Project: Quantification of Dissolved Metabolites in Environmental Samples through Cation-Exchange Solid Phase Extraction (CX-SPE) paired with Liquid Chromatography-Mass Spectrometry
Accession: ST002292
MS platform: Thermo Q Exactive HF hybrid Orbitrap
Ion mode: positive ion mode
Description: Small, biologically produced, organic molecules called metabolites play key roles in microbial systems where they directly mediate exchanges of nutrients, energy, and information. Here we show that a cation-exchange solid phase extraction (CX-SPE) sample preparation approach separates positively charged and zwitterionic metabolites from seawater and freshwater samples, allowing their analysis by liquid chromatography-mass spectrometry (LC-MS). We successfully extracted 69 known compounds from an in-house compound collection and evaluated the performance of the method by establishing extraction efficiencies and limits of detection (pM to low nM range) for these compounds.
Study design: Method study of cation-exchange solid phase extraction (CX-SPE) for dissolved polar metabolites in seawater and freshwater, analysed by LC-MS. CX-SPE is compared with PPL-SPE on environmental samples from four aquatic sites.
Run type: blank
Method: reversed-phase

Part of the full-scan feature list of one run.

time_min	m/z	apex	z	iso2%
3.57	148.052	1.4e5	-	-
3.57	285.045	6.2e4	-	-
3.57	284.071	6.1e4	-	-
3.57	202.018	6.0e4	-	-
3.58	188.564	2.6e5	-	-
3.58	222.532	9.5e4	-	-
3.59	243.044	3.8e5	1	-
3.59	157.134	2.2e5	-	-
3.59	105.034	6.7e4	-	-
3.60	99.532	3.1e5	-	-
3.60	202.144	7.0e4	-	-
3.61	161.060	6.5e4	-	-
3.63	316.064	1.2e5	-	-
3.63	189.066	8.6e4	-	-
3.64	460.312	3.0e5	1	-
3.64	415.254	2.3e5	1	-
3.64	136.076	1.2e5	-	-
3.64	203.045	6.1e4	-	-
3.64	437.236	3.6e5	1	-
3.66	113.060	1.6e5	-	-
3.66	226.180	1.2e5	-	-
3.66	453.210	8.9e4	-	-
3.66	264.181	8.4e4	-	-
3.66	241.105	7.9e4	-	-
3.67	99.014	7.5e4	-	-
3.69	191.070	6.8e4	-	-
3.71	204.139	2.8e5	1	-
3.71	446.260	2.1e5	1	-
3.71	195.088	1.4e5	-	-
3.72	138.091	3.9e5	1	-
3.72	102.533	1.0e5	-	-
3.72	155.070	1.2e5	-	-
3.73	173.081	4.8e5	1	-
3.73	111.044	1.1e5	-	-
3.73	141.037	6.1e4	-	-
3.74	188.563	2.8e5	-	-
3.74	188.071	6.2e4	-	-
3.75	99.014	7.2e4	-	-
3.75	183.102	7.7e4	-	-
3.78	169.050	7.4e4	-	-
3.78	151.039	1.3e5	-	-
3.79	168.138	9.3e4	-	-
3.81	121.065	4.9e5	1	-
3.81	167.086	6.5e4	-	-
3.84	316.064	2.0e5	1	-
3.84	102.533	1.2e5	-	-
3.86	302.076	7.0e4	-	-
3.87	159.065	1.9e5	-	-
3.87	210.538	1.3e5	-	-
3.87	231.051	1.2e5	-	-
3.87	264.144	1.1e5	-	-
3.87	322.051	4.5e5	1	-
3.87	236.113	3.3e5	1	-
3.87	162.055	1.7e5	-	-
3.87	241.068	8.8e4	-	-
3.87	219.544	8.3e4	-	-
3.88	208.155	1.7e5	-	-
3.88	213.110	4.0e5	-	-
3.88	140.011	3.2e5	-	-
3.88	194.115	1.2e5	-	-
3.88	131.107	1.1e5	-	-
3.88	153.091	8.8e4	-	-
3.88	172.556	8.1e4	-	-
3.89	172.133	4.2e5	1	-
3.89	101.060	3.9e5	-	-
3.89	236.186	3.9e5	1	-
3.89	210.110	1.3e5	-	-
3.89	222.530	7.5e4	-	-
3.89	246.087	6.5e4	-	-
3.90	188.128	4.3e5	1	-
3.90	124.112	1.3e5	-	-
3.90	172.956	3.2e5	-	-
3.90	142.123	2.6e5	-	-
3.90	233.186	2.1e5	1	-
3.90	217.191	1.6e5	-	-
3.90	125.096	9.1e4	-	-
3.91	109.102	2.1e5	-	-
3.91	227.164	6.9e4	-	-
3.91	167.107	1.6e5	-	-
3.91	141.037	1.2e5	-	-
3.92	183.138	8.9e4	-	-
3.92	246.207	6.6e4	-	-
3.93	323.077	8.3e4	-	-
3.95	167.549	2.0e5	-	-
3.96	99.014	7.0e4	-	-
3.97	102.533	1.2e5	-	-
3.98	314.085	2.3e5	1	-
3.98	232.170	1.2e5	-	-
3.98	292.100	9.0e4	-	-
3.98	188.564	3.9e5	-	-
3.98	190.050	1.9e5	-	-
3.99	147.044	7.5e4	-	-
4.00	207.159	4.0e5	1	-
4.00	252.217	3.1e5	1	-
4.00	229.141	1.6e5	-	-
4.00	224.186	1.6e5	-	-
4.01	137.060	5.0e5	1	-
4.02	202.086	9.2e4	-	-
4.03	226.180	1.9e5	1	-
4.03	200.165	1.3e5	-	-
4.03	188.165	7.2e4	-	-
4.03	141.051	1.7e5	1	-
4.04	188.563	3.5e5	-	-
4.04	139.112	1.7e5	-	-
4.04	157.122	8.5e4	-	-
4.05	174.055	1.5e5	-	-
4.05	102.533	1.5e5	-	-
4.05	230.118	1.3e5	-	-
4.06	161.060	1.7e5	-	-
4.06	320.186	1.6e5	1	-
4.06	163.075	1.1e5	-	-
4.06	133.065	6.6e4	-	-
4.08	222.149	6.8e4	-	-
4.09	145.142	1.7e5	-	-
4.09	214.050	8.3e4	-	-
4.09	102.533	1.5e5	-	-
4.10	318.170	1.2e5	-	-
4.11	188.563	3.3e5	-	-
4.11	188.071	6.0e4	-	-
4.12	313.141	1.4e5	-	-
4.13	257.136	1.6e5	-	-
4.13	102.533	1.2e5	-	-
4.14	199.988	4.6e5	-	-
4.14	280.212	1.5e5	-	-
4.14	235.154	1.1e5	-	-
4.15	140.107	1.1e5	-	-
4.15	459.280	6.9e4	-	-
4.16	504.338	9.8e4	-	-
4.16	476.307	5.1e5	1	-
4.16	188.563	3.9e5	-	-
4.16	481.262	1.5e5	-	-
4.17	225.160	1.1e5	-	-
4.17	178.050	6.5e4	-	-
4.17	204.102	1.1e5	-	-
4.18	102.533	1.6e5	-	-
4.21	99.014	6.7e4	-	-
4.21	184.043	9.1e4	-	-
4.22	490.286	1.7e5	1	-
4.22	214.050	9.1e4	-	-
4.22	188.563	3.5e5	-	-
4.22	206.118	2.1e5	1	-
4.22	151.112	1.2e5	-	-
4.23	130.123	4.3e5	1	-
4.23	252.066	1.2e5	-	-
4.23	177.091	6.1e4	-	-
4.23	150.055	1.1e5	-	-
4.23	186.066	7.4e4	-	-
4.24	153.055	1.7e5	-	-
4.24	102.533	1.7e5	-	-
4.24	231.567	1.3e5	-	-
4.24	382.150	9.5e4	-	-
4.24	252.080	1.8e5	2	-
4.24	405.135	6.5e4	-	-
4.25	169.122	1.3e5	-	-
4.26	188.563	3.4e5	-	-
4.27	102.533	1.6e5	-	-
4.28	145.065	8.2e4	-	-
4.28	222.149	8.0e4	-	-
4.28	149.060	1.3e5	-	-
4.28	107.086	1.2e5	-	-
4.28	185.117	6.5e4	-	-
4.29	187.144	3.9e5	1	-
4.30	162.091	2.3e5	-	-
4.30	174.995	7.3e4	-	-
4.30	316.064	7.2e4	-	-
4.31	226.180	1.4e5	-	-
4.32	183.102	9.9e4	-	-
4.32	205.084	7.2e4	-	-
4.33	121.065	9.9e4	-	-
4.33	200.128	8.3e4	-	-
4.33	99.014	6.1e4	-	-
4.33	182.154	3.2e5	-	-
4.34	189.066	6.0e4	-	-
4.35	111.021	3.5e5	-	-
4.35	169.134	9.7e4	-	-
4.35	124.112	8.0e4	-	-
4.37	188.563	3.3e5	-	-
4.37	205.097	3.2e5	-	-
4.37	292.227	8.7e4	-	-
4.37	409.005	8.8e4	-	-
4.38	207.088	2.4e5	1	-
4.38	206.082	1.8e5	-	-
4.38	102.533	1.6e5	-	-
4.38	183.065	7.1e4	-	-
4.39	167.070	1.4e5	-	-
4.39	224.128	8.4e4	-	-
4.39	111.985	7.9e4	-	-
4.42	171.055	7.9e4	-	-
4.43	213.924	6.2e4	-	-
4.46	153.033	9.9e4	-	-
4.46	225.148	8.0e4	-	-
4.46	159.117	1.4e5	-	-
4.47	110.060	2.2e5	-	-
4.47	194.058	7.4e4	-	-
4.47	188.564	3.8e5	-	-
4.47	313.141	1.6e5	-	-
4.47	187.050	1.1e5	-	-
4.47	222.525	7.1e4	-	-
4.48	206.118	2.6e5	1	-
4.48	178.086	6.4e4	-	-
